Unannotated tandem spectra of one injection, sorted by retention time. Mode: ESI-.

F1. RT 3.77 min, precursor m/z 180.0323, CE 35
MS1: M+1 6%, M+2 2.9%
m/z,Relative
163.039,100
135.044,71
119.049,51
72.992,23

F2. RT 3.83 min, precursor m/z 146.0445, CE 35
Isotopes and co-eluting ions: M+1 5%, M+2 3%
m/z,Relative
97.032,71
87.007,82
85.028,77
59.012,100

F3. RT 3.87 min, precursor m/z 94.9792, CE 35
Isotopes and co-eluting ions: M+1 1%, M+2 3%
m/z,Relative
94.979,81
76.969,100

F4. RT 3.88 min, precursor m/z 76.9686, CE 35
m/z,Relative
76.969,100
59.966,1

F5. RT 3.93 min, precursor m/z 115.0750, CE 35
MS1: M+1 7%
m/z,Relative
115.075,100
97.028,8
95.004,4
71.049,25
71.012,22

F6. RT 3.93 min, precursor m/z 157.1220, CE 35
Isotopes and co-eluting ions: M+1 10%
m/z,Relative
157.122,100
113.059,13
86.950,2
73.028,6

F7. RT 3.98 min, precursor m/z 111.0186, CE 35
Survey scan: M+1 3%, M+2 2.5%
m/z,Relative
111.019,100
83.013,1
67.029,1

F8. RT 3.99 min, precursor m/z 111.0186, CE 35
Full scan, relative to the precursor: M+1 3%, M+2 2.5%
m/z,Relative
108.983,8
85.028,18
68.994,100
66.612,7
51.323,6

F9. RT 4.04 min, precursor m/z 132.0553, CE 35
m/z,Relative
122.216,9
116.984,6
115.919,100
95.955,7
84.247,7
73.532,7
63.484,6

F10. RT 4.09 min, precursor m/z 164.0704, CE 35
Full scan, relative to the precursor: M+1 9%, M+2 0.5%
m/z,Relative
164.070,57
147.044,100
119.049,2
103.054,2
72.008,35

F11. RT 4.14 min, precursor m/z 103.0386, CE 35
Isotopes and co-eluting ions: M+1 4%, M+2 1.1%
m/z,Relative
103.039,24
73.028,5
59.012,100

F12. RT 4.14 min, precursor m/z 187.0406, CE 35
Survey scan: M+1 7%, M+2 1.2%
m/z,Relative
187.041,100
115.019,47
71.012,2

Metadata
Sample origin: Mus musculus
MS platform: Thermo Q Exactive Orbitrap
Method: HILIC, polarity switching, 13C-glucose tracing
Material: placenta
Genotype: wild type
Sample: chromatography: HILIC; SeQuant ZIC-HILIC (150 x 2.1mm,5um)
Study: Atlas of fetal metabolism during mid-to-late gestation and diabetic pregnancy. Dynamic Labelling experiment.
